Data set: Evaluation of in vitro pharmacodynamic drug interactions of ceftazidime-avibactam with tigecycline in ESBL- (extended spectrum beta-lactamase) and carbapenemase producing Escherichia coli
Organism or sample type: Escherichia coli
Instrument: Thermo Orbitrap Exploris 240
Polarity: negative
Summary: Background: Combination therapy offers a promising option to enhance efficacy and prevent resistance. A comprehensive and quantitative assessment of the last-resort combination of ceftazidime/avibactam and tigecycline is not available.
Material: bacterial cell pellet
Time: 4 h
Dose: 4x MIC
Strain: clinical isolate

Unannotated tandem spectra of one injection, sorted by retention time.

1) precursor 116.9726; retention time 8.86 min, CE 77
peak_list <- data.frame(mz = c(59.0140, 73.0299, 116.9732),
  intensity = c(9999, 4047, 1098))

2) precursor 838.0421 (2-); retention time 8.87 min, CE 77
peak_list <- data.frame(mz = c(305.0229, 223.0203, 387.0270, 613.5715, 474.2031),
  intensity = c(9999, 5351, 4836, 1335, 1294))

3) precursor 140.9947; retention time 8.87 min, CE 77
peak_list <- data.frame(mz = c(59.0139),
  intensity = c(9999))

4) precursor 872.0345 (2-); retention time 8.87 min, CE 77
peak_list <- data.frame(mz = c(305.0226, 223.0198, 387.0302, 451.5456, 751.0869, 277.9073, 1169.8176, 288.5103, 410.9717, 209.9254),
  intensity = c(9999, 9228, 6996, 6576, 6537, 6533, 6484, 6415, 5932, 5468))

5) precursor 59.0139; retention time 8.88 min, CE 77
peak_list <- data.frame(mz = c(59.0139),
  intensity = c(9999))

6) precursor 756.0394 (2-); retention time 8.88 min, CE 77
peak_list <- data.frame(mz = c(272.9703, 1099.0103, 280.8108),
  intensity = c(9999, 9706, 8461))

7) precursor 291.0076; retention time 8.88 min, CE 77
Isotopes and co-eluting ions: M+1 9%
peak_list <- data.frame(mz = c(59.0140, 127.0016, 60.0173, 141.0177, 128.0044, 148.0642, 108.8570),
  intensity = c(9999, 3579, 3154, 2218, 2212, 1977, 1927))

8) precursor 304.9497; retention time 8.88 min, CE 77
peak_list <- data.frame(mz = c(59.0139, 141.0172),
  intensity = c(9999, 5366))

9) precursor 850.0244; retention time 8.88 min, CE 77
peak_list <- data.frame(mz = c(141.0172, 328.9857, 686.5054, 246.9814, 808.9066, 410.9905, 465.4640, 487.6745),
  intensity = c(9999, 6181, 6025, 5961, 5585, 5004, 4848, 4748))

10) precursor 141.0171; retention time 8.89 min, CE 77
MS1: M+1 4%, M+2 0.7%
peak_list <- data.frame(mz = c(59.0139),
  intensity = c(9999))

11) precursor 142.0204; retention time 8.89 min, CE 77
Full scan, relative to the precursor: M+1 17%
peak_list <- data.frame(mz = c(59.0139, 60.0173),
  intensity = c(9999, 9589))

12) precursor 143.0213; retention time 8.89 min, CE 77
peak_list <- data.frame(mz = c(59.0139, 61.0182, 60.0173),
  intensity = c(9999, 9101, 1141))
